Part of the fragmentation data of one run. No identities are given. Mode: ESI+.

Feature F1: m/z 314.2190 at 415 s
big peaks [> 33 %]: 253.196 / 211.147. mid-size peaks [8–33 %]: 254.196 / 197.131 / 183.115. small peaks [≤ 8 %]: 312.175 / 299.192 / 281.217 / 281.189 / 241.116 / 239.178 / 238.168 / 225.159 / 225.061 / 215.082 / 212.152 / 210.137 / 198.132 / 197.165 / 182.107 / 173.127 / 169.112.

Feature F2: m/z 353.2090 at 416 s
big peaks [> 33 %]: 353.209. mid-size peaks [8–33 %]: 337.397 / 337.202 / 319.197 / 237.094 / 231.080. small peaks [≤ 8 %]: 336.131 / 333.173 / 321.115 / 319.137 / 318.135 / 309.145 / 303.119 / 295.166 / 273.162 / 262.166 / 255.117 / 234.257 / 223.102 / 205.098 / 204.089 / 175.014.

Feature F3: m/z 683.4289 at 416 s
big peaks [> 33 %]: 353.207. mid-size peaks [8–33 %]: 421.253 / 420.254 / 385.176 / 354.208 / 351.225 / 282.201 / 264.194 / 245.188 / 199.182. small peaks [≤ 8 %]: 683.426 / 680.371 / 453.254 / 406.235 / 348.291 / 337.219 / 335.125 / 334.218 / 333.218 / 324.238 / 252.133 / 236.199.

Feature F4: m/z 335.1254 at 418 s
big peaks [> 33 %]: 223.111. mid-size peaks [8–33 %]: 333.228 / 332.256 / 305.159 / 305.130 / 261.124 / 257.095 / 256.256 / 251.179 / 233.155 / 229.102 / 229.058 / 227.067 / 224.113 / 209.092 / 205.105 / 195.119 / 195.081 / 194.115 / 189.066 / 180.095 / 172.064.

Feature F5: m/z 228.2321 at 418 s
big peaks [> 33 %]: 228.231. mid-size peaks [8–33 %]: 216.095 / 215.081 / 204.090 / 191.079 / 171.124. small peaks [≤ 8 %]: 211.155 / 202.084 / 197.946 / 187.190 / 187.112 / 185.130.

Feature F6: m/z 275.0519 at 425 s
big peaks [> 33 %]: 275.053 / 247.057. mid-size peaks [8–33 %]: 215.080 / 203.088. small peaks [≤ 8 %]: 264.073 / 261.039 / 249.070 / 248.117 / 247.014 / 246.139 / 246.042 / 245.045 / 231.116 / 229.108 / 223.141 / 216.091 / 212.164 / 202.079 / 200.062 / 196.137 / 184.107 / 178.076.

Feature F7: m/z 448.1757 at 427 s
big peaks [> 33 %]: 404.183. mid-size peaks [8–33 %]: 422.307 / 415.179 / 407.177 / 406.339 / 406.185 / 391.222 / 386.199 / 370.926 / 352.137 / 348.107 / 335.051 / 333.238 / 333.082 / 302.122 / 274.191 / 267.134 / 264.038 / 239.103 / 225.041 / 222.148 / 187.070.

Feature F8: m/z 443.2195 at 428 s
big peaks [> 33 %]: 383.209 / 382.205 / 228.070 / 210.060 / 184.043. mid-size peaks [8–33 %]: 438.160 / 406.218 / 385.206 / 384.204 / 339.167 / 326.143 / 312.136 / 272.035 / 271.130 / 259.159 / 254.180 / 229.073 / 198.057 / 185.053 / 177.093 / 175.152 / 173.026.

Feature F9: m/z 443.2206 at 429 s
big peaks [> 33 %]: 382.206 / 228.069 / 210.059. mid-size peaks [8–33 %]: 440.375 / 383.202 / 359.144 / 335.183 / 331.131 / 275.060 / 272.057 / 256.062 / 254.179 / 248.126 / 229.099 / 217.102 / 184.046 / 175.010. small peaks [≤ 8 %]: 440.320 / 285.111 / 247.147 / 226.182 / 185.051.

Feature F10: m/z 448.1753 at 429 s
big peaks [> 33 %]: 404.185. mid-size peaks [8–33 %]: 448.174 / 405.189 / 232.040. small peaks [≤ 8 %]: 446.398 / 416.171 / 406.199 / 402.085 / 401.115 / 255.165 / 254.092 / 242.109 / 239.146 / 235.159 / 233.044 / 212.056 / 209.098 / 208.122 / 181.154 / 181.104 / 173.042 / 171.062.

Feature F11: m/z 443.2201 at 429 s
big peaks [> 33 %]: 382.209 / 331.126 / 272.057 / 228.071 / 210.057 / 198.057 / 184.040. mid-size peaks [8–33 %]: 407.167 / 383.207 / 367.284 / 367.164 / 359.150 / 357.214 / 276.134 / 275.069 / 274.060 / 273.058 / 255.210 / 244.174 / 232.023 / 198.149 / 179.088.

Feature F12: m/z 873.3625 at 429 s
big peaks [> 33 %]: 448.175 / 404.185. mid-size peaks [8–33 %]: 449.177. small peaks [≤ 8 %]: 450.173 / 406.179 / 405.189.

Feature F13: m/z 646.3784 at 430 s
big peaks [> 33 %]: 629.349 / 402.224 / 401.216 / 211.131. mid-size peaks [8–33 %]: 631.380 / 630.353 / 548.373 / 483.293 / 383.201 / 362.178 / 339.177 / 321.174 / 273.174 / 256.166 / 255.157 / 229.143 / 173.080. small peaks [≤ 8 %]: 630.444 / 518.135 / 293.167 / 263.130 / 175.087.

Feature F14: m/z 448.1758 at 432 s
big peaks [> 33 %]: 448.176 / 404.185. mid-size peaks [8–33 %]: 405.189. small peaks [≤ 8 %]: 414.241 / 409.179 / 406.183 / 384.212 / 364.202 / 340.157 / 319.181 / 315.224 / 308.207 / 290.134 / 269.061 / 261.120 / 233.031 / 232.038 / 213.003 / 206.019 / 205.103 / 198.134 / 181.013.

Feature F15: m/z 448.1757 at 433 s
big peaks [> 33 %]: 448.174 / 404.185. mid-size peaks [8–33 %]: 405.190. small peaks [≤ 8 %]: 406.192 / 385.201 / 358.178 / 355.125 / 347.163 / 314.271 / 267.129 / 265.196 / 264.155 / 251.160 / 232.040 / 215.085 / 212.051 / 207.118 / 206.039 / 195.135 / 191.190 / 185.045 / 179.011.

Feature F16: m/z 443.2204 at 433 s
big peaks [> 33 %]: 382.205 / 272.059 / 228.070 / 210.058. mid-size peaks [8–33 %]: 393.187 / 273.061 / 254.177 / 229.074 / 211.065 / 198.058 / 184.041. small peaks [≤ 8 %]: 423.232 / 385.205 / 383.192 / 376.288 / 337.170 / 319.208 / 315.231 / 311.120 / 256.058 / 254.050 / 185.103.

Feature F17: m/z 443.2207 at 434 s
big peaks [> 33 %]: 382.204 / 272.059. mid-size peaks [8–33 %]: 441.261 / 411.331 / 393.192 / 345.088 / 313.091 / 273.061 / 254.174 / 247.203 / 228.073 / 211.057 / 210.060 / 209.131. small peaks [≤ 8 %]: 403.181 / 384.193 / 383.207 / 274.069 / 199.063 / 195.100 / 184.041 / 181.065.

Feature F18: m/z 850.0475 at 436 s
big peaks [> 33 %]: 808.002. mid-size peaks [8–33 %]: 809.002 / 448.173 / 427.390 / 424.246. small peaks [≤ 8 %]: 810.005 / 675.983 / 549.200 / 518.130 / 480.196 / 449.186 / 428.391 / 427.283 / 427.207 / 426.664 / 425.255 / 421.288 / 421.193 / 420.279 / 404.185 / 382.194 / 351.194.

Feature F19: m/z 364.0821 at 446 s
big peaks [> 33 %]: 236.199. mid-size peaks [8–33 %]: 364.083 / 343.102 / 341.241 / 327.115 / 319.114 / 287.032 / 286.035 / 279.180 / 256.220 / 252.057 / 247.109 / 246.101 / 237.206 / 236.233 / 229.101 / 227.081 / 218.191 / 218.099 / 203.081 / 183.085 / 172.115.

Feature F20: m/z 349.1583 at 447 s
big peaks [> 33 %]: 233.095 / 231.117 / 218.075 / 216.092 / 215.085 / 205.099. mid-size peaks [8–33 %]: 347.240 / 274.127 / 273.130 / 266.148 / 254.105 / 246.101 / 234.098 / 233.131 / 231.077 / 218.105 / 217.104 / 206.107 / 204.098 / 203.088 / 202.073 / 190.079.

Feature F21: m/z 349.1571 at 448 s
big peaks [> 33 %]: 233.094 / 231.115 / 216.092 / 215.087. mid-size peaks [8–33 %]: 347.235 / 234.100 / 233.133 / 232.119 / 229.099 / 218.064 / 217.101 / 205.102 / 204.089 / 203.086 / 194.116. small peaks [≤ 8 %]: 305.119 / 273.142 / 260.165 / 259.160 / 228.095 / 220.115 / 219.123.

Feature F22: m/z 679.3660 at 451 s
big peaks [> 33 %]: 679.366. small peaks [≤ 8 %]: 676.365 / 671.902 / 619.356 / 601.991 / 578.515 / 563.679 / 525.281 / 507.222 / 377.241 / 376.309 / 376.245 / 371.285 / 349.231 / 348.294 / 339.185 / 322.221 / 320.214 / 309.278 / 283.260 / 280.180 / 221.111.

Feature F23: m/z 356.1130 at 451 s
big peaks [> 33 %]: 356.113. mid-size peaks [8–33 %]: 354.312 / 324.114 / 323.130 / 321.207 / 315.225 / 309.306 / 302.042 / 301.053 / 300.046 / 282.154 / 267.070 / 266.069 / 265.054 / 221.100 / 207.118 / 205.097 / 201.126 / 195.076 / 190.134 / 189.127 / 175.112.

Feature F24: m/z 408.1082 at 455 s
big peaks [> 33 %]: 408.107 / 242.130 / 241.120. mid-size peaks [8–33 %]: 406.348 / 284.070 / 243.132 / 227.108 / 211.112 / 195.046. small peaks [≤ 8 %]: 406.244 / 393.077 / 360.111 / 285.074 / 258.069 / 252.108 / 251.105 / 240.113 / 239.102 / 237.168 / 228.107 / 226.098 / 209.093.

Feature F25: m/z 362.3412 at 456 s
big peaks [> 33 %]: 362.346 / 280.257 / 259.112 / 247.106 / 232.082 / 230.108 / 229.100 / 224.200 / 175.149. mid-size peaks [8–33 %]: 360.238 / 292.261 / 263.239 / 246.132 / 245.235 / 245.131 / 244.093 / 236.198 / 232.121 / 231.119 / 219.125 / 213.154 / 204.087.

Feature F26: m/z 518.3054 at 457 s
big peaks [> 33 %]: 415.245 / 414.241 / 391.204 / 310.178 / 188.142. mid-size peaks [8–33 %]: 518.305 / 437.182 / 404.142 / 386.106 / 383.197 / 362.203 / 315.842 / 311.182 / 308.197 / 288.147 / 287.142 / 255.115 / 254.114 / 231.117 / 228.100 / 216.144 / 194.064.

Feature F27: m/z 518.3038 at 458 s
big peaks [> 33 %]: 414.244 / 310.177 / 188.141. mid-size peaks [8–33 %]: 415.248 / 332.168 / 311.177 / 308.202 / 296.218 / 292.207 / 287.143 / 252.069 / 246.111 / 239.145 / 238.115 / 238.098 / 235.078 / 231.112 / 228.099 / 213.165 / 195.081 / 188.177 / 183.078.

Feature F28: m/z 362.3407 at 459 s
big peaks [> 33 %]: 362.345 / 306.163 / 247.106 / 245.099 / 229.100 / 197.951. mid-size peaks [8–33 %]: 360.367 / 360.190 / 301.202 / 280.264 / 263.239 / 262.130 / 259.151 / 245.227 / 232.124 / 228.090 / 219.114 / 215.084 / 210.186 / 204.095 / 203.179 / 190.166.

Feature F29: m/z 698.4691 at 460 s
big peaks [> 33 %]: 695.435 / 450.301 / 432.285 / 381.271 / 294.241 / 256.130 / 231.173. mid-size peaks [8–33 %]: 563.376 / 549.370 / 540.375 / 486.331 / 468.306 / 433.282 / 405.234 / 405.165 / 363.268 / 353.285 / 325.210 / 318.195 / 312.247 / 274.144 / 266.248.

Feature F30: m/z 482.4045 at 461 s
big peaks [> 33 %]: 464.238 / 283.178 / 244.112 / 236.121. mid-size peaks [8–33 %]: 480.265 / 479.252 / 394.200 / 365.195 / 365.152 / 363.187 / 351.184 / 350.152 / 257.124 / 251.053 / 248.115 / 247.111 / 239.144 / 233.138 / 209.125 / 205.109 / 185.141 / 171.154.

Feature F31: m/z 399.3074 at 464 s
big peaks [> 33 %]: 399.307. mid-size peaks [8–33 %]: 396.246 / 229.099. small peaks [≤ 8 %]: 397.208 / 382.344 / 381.221 / 379.307 / 354.198 / 304.124 / 295.145 / 268.097 / 267.106 / 260.166 / 249.162 / 245.187 / 244.127 / 232.119 / 225.163 / 214.130 / 211.113 / 194.081 / 180.090.

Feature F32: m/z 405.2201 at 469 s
big peaks [> 33 %]: 327.173 / 249.126. mid-size peaks [8–33 %]: 250.133 / 220.085. small peaks [≤ 8 %]: 403.301 / 402.396 / 402.336 / 358.178 / 357.181 / 346.257 / 329.189 / 328.176 / 309.160 / 302.151 / 264.983 / 240.151 / 239.056 / 222.099 / 207.080 / 193.098 / 191.144 / 191.087.

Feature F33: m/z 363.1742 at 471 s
big peaks [> 33 %]: 247.146 / 232.122 / 231.116. mid-size peaks [8–33 %]: 361.250 / 280.050 / 279.053 / 233.133 / 230.108 / 217.101 / 216.088 / 215.088 / 203.087. small peaks [≤ 8 %]: 360.361 / 344.146 / 287.050 / 274.827 / 245.140 / 245.090 / 229.097 / 207.115 / 202.072 / 189.162.

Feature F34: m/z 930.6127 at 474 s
big peaks [> 33 %]: 930.611. mid-size peaks [8–33 %]: 911.543 / 535.217 / 523.181 / 449.223 / 401.161 / 387.210 / 368.264 / 367.263 / 323.238 / 322.228 / 309.188 / 299.176 / 277.215 / 255.135 / 253.133 / 239.145 / 237.140 / 233.185 / 222.141 / 219.170 / 211.108.

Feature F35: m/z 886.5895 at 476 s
big peaks [> 33 %]: 886.584 / 707.398. mid-size peaks [8–33 %]: 760.339 / 759.338 / 709.412 / 708.393 / 609.321 / 507.227 / 387.216 / 368.264 / 367.263 / 362.685 / 323.228 / 277.213 / 274.178 / 255.138 / 237.128 / 233.192 / 221.143 / 219.170 / 219.121 / 191.105.

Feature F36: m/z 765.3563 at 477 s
big peaks [> 33 %]: 708.398 / 707.397. mid-size peaks [8–33 %]: 709.403. small peaks [≤ 8 %]: 763.465 / 763.341 / 761.329 / 725.355 / 723.461 / 707.682 / 685.416 / 652.274 / 578.514 / 397.188 / 362.177 / 283.255 / 277.134 / 231.085 / 221.137 / 186.075.

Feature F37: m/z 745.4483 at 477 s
big peaks [> 33 %]: 667.385 / 604.531 / 603.527 / 229.145 / 211.131 / 209.132. mid-size peaks [8–33 %]: 743.455 / 743.352 / 742.487 / 733.420 / 605.552 / 457.276 / 439.269 / 375.120 / 349.160 / 329.238 / 295.195 / 247.112 / 241.095 / 231.113 / 212.137 / 205.068.

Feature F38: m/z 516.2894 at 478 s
big peaks [> 33 %]: 516.287 / 434.213. mid-size peaks [8–33 %]: 435.215 / 330.150. small peaks [≤ 8 %]: 436.218 / 434.066 / 432.242 / 397.185 / 356.187 / 356.162 / 341.229 / 341.017 / 329.141 / 290.212 / 264.023 / 263.108 / 244.088 / 243.071 / 233.129 / 233.096 / 230.157 / 218.115.

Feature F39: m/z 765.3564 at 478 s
big peaks [> 33 %]: 708.409 / 707.397. mid-size peaks [8–33 %]: 763.498 / 709.401 / 577.507. small peaks [≤ 8 %]: 763.458 / 761.343 / 747.492 / 745.477 / 722.022 / 707.470 / 687.905 / 661.444 / 583.337 / 577.921 / 577.757 / 480.733 / 438.327 / 339.210 / 246.153 / 192.989 / 184.079.

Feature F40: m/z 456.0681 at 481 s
big peaks [> 33 %]: 289.083 / 207.004. mid-size peaks [8–33 %]: 290.086 / 272.056 / 257.108 / 255.094 / 191.993 / 179.993. small peaks [≤ 8 %]: 343.147 / 312.993 / 291.077 / 273.056 / 256.101 / 244.025 / 228.085 / 227.061 / 209.001 / 208.007 / 194.011 / 182.010 / 181.001 / 175.028.

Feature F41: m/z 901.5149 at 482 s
big peaks [> 33 %]: 901.522 / 401.214 / 255.160 / 229.143 / 211.132. mid-size peaks [8–33 %]: 673.399 / 630.365 / 629.355 / 573.289 / 536.224 / 484.290 / 483.296 / 446.241 / 445.242 / 439.266 / 402.219 / 383.207 / 329.234 / 325.269 / 273.171 / 173.074. small peaks [≤ 8 %]: 421.245.

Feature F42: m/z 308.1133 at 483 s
big peaks [> 33 %]: 308.112 / 167.994. mid-size peaks [8–33 %]: 306.273 / 290.106 / 184.213. small peaks [≤ 8 %]: 306.202 / 280.108 / 277.878 / 274.254 / 253.158 / 246.130 / 242.253 / 242.089 / 227.182 / 226.218 / 214.091 / 212.083 / 203.081 / 202.089 / 196.088 / 169.994 / 168.993.

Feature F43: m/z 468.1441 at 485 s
big peaks [> 33 %]: 468.144 / 368.349 / 364.081. mid-size peaks [8–33 %]: 390.095 / 369.359 / 365.088 / 312.299 / 311.293 / 287.142 / 286.035 / 260.018. small peaks [≤ 8 %]: 366.084 / 329.321 / 328.317 / 313.048 / 312.049 / 288.144 / 249.132 / 224.121 / 223.109 / 209.097 / 197.095.

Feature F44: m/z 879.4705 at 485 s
big peaks [> 33 %]: 879.471. small peaks [≤ 8 %]: 877.477 / 876.535 / 859.478 / 828.146 / 779.555 / 726.424 / 612.464 / 451.264 / 445.514 / 426.763 / 402.223 / 397.176 / 386.161 / 351.137 / 333.176 / 280.272 / 249.128 / 248.025 / 231.075 / 219.120 / 199.150.

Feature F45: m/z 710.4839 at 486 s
big peaks [> 33 %]: 708.395 / 707.393. mid-size peaks [8–33 %]: 442.130 / 237.129 / 219.175. small peaks [≤ 8 %]: 652.901 / 650.291 / 647.374 / 569.804 / 537.492 / 530.820 / 404.283 / 382.232 / 368.272 / 367.270 / 356.662 / 276.060 / 275.207 / 235.111 / 216.107 / 184.072 / 177.112.

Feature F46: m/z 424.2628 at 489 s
big peaks [> 33 %]: 251.142. mid-size peaks [8–33 %]: 422.376 / 329.190 / 301.156 / 252.146 / 223.109. small peaks [≤ 8 %]: 378.252 / 330.193 / 313.068 / 302.162 / 302.106 / 253.148 / 232.101 / 228.178 / 226.129 / 225.129 / 224.112 / 217.119 / 205.094 / 202.120 / 195.089 / 193.079.

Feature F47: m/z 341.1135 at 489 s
big peaks [> 33 %]: 259.036. mid-size peaks [8–33 %]: 261.033 / 260.039 / 226.055. small peaks [≤ 8 %]: 339.214 / 323.250 / 309.136 / 299.191 / 281.185 / 278.142 / 257.173 / 253.099 / 250.078 / 248.133 / 244.146 / 228.062 / 227.062 / 222.057 / 218.098 / 199.148 / 176.139 / 175.138.

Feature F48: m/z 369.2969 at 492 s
big peaks [> 33 %]: 369.298. mid-size peaks [8–33 %]: 275.167 / 237.166. small peaks [≤ 8 %]: 367.187 / 361.219 / 329.262 / 311.141 / 296.124 / 284.288 / 282.280 / 272.146 / 265.191 / 249.116 / 247.128 / 243.133 / 238.170 / 235.110 / 233.118 / 220.176 / 211.145 / 205.099 / 199.158.

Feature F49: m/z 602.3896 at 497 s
big peaks [> 33 %]: 586.366 / 585.362 / 413.216. mid-size peaks [8–33 %]: 600.403 / 527.340 / 431.224 / 414.220 / 411.292 / 408.159 / 353.189 / 338.170 / 337.200 / 312.110 / 239.144 / 229.146 / 225.099 / 224.072 / 219.078 / 212.163 / 211.133 / 208.103 / 182.101.

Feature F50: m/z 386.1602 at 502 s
big peaks [> 33 %]: 386.157 / 260.020. mid-size peaks [8–33 %]: 384.363 / 384.331 / 383.314 / 372.170 / 323.221 / 302.243 / 272.136 / 261.020 / 241.186 / 201.159 / 199.158 / 185.132. small peaks [≤ 8 %]: 362.340 / 274.031 / 273.171 / 267.102 / 219.114 / 215.181 / 209.048 / 175.125.

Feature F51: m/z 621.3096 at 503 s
big peaks [> 33 %]: 621.309. mid-size peaks [8–33 %]: 565.254 / 433.154. small peaks [≤ 8 %]: 619.444 / 619.376 / 619.327 / 618.422 / 572.790 / 566.244 / 561.418 / 507.348 / 455.992 / 424.099 / 418.191 / 416.357 / 377.214 / 301.153 / 295.114 / 279.114 / 245.097 / 231.118 / 193.100.

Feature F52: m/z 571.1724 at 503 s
big peaks [> 33 %]: 571.172 / 404.184 / 399.024. mid-size peaks [8–33 %]: 569.536 / 405.187 / 378.040 / 377.044 / 368.348 / 281.133 / 219.112. small peaks [≤ 8 %]: 551.520 / 488.332 / 421.333 / 406.193 / 386.288 / 369.160 / 357.167 / 280.156 / 278.112 / 255.213 / 249.169 / 190.161.

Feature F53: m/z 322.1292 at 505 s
big peaks [> 33 %]: 322.130 / 167.992. mid-size peaks [8–33 %]: 281.098 / 253.192 / 250.168 / 236.151 / 223.151 / 220.122 / 210.128 / 208.122 / 168.994. small peaks [≤ 8 %]: 272.188 / 267.210 / 259.151 / 252.179 / 237.087 / 234.136 / 213.126 / 212.119 / 196.117 / 185.129 / 166.979.

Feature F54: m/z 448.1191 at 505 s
big peaks [> 33 %]: 279.932 / 199.967. mid-size peaks [8–33 %]: 446.375 / 281.930 / 280.936. small peaks [≤ 8 %]: 446.316 / 422.296 / 402.293 / 363.342 / 323.187 / 321.256 / 308.298 / 299.079 / 261.924 / 246.138 / 213.163 / 207.173 / 205.110 / 200.972 / 194.096 / 166.982 / 165.973.

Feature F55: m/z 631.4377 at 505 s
big peaks [> 33 %]: 631.436. mid-size peaks [8–33 %]: 477.280. small peaks [≤ 8 %]: 629.428 / 575.367 / 571.163 / 478.283 / 460.257 / 403.394 / 399.004 / 359.140 / 333.279 / 289.179 / 274.175 / 244.042 / 237.128 / 229.099 / 223.154 / 219.074 / 211.200 / 198.136 / 195.116 / 193.102.

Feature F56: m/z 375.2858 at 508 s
big peaks [> 33 %]: 373.262 / 373.227 / 356.239 / 345.274 / 335.249 / 313.194 / 301.159 / 297.273 / 296.110 / 277.219 / 268.170 / 265.088 / 261.168 / 250.071 / 247.106 / 224.211 / 224.084 / 222.187 / 219.121 / 214.172 / 201.120 / 184.128.

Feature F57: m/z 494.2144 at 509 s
big peaks [> 33 %]: 343.206 / 265.157. mid-size peaks [8–33 %]: 476.236 / 344.210 / 283.263 / 266.162. small peaks [≤ 8 %]: 477.242 / 371.803 / 345.210 / 284.265 / 251.138 / 237.174 / 235.114 / 226.131 / 225.128 / 223.110 / 209.091 / 205.105 / 195.116 / 187.110 / 181.097 / 179.085.

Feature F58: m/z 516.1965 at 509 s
big peaks [> 33 %]: 516.198 / 365.187. mid-size peaks [8–33 %]: 514.398 / 366.188 / 295.083 / 280.167 / 257.234 / 247.113 / 219.121. small peaks [≤ 8 %]: 514.361 / 456.321 / 418.214 / 412.250 / 395.207 / 386.248 / 381.254 / 263.137 / 248.086 / 231.099 / 205.122 / 174.094 / 171.114.

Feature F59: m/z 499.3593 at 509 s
big peaks [> 33 %]: 499.359. mid-size peaks [8–33 %]: 335.220. small peaks [≤ 8 %]: 497.358 / 497.278 / 482.230 / 390.193 / 344.210 / 343.199 / 299.209 / 293.141 / 291.176 / 266.162 / 265.153 / 259.148 / 246.146 / 243.130 / 237.132 / 236.129 / 205.100 / 199.962 / 190.090 / 176.115.

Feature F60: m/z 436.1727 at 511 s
big peaks [> 33 %]: 436.173 / 358.128 / 332.112. mid-size peaks [8–33 %]: 418.161 / 360.117 / 359.130 / 333.122 / 301.155 / 283.260 / 254.059. small peaks [≤ 8 %]: 433.303 / 381.191 / 371.330 / 311.304 / 251.184 / 249.174 / 236.059 / 223.112 / 216.094 / 199.156 / 185.131 / 167.997.

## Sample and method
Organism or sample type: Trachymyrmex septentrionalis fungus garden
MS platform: maXis
Study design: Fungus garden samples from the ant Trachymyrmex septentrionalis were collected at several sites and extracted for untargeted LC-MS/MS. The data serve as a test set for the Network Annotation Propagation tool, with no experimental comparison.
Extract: dichloromethane/methanol
Method: C18 reversed phase, ESI, maXis Q-TOF
Material: fungus garden
Dataset: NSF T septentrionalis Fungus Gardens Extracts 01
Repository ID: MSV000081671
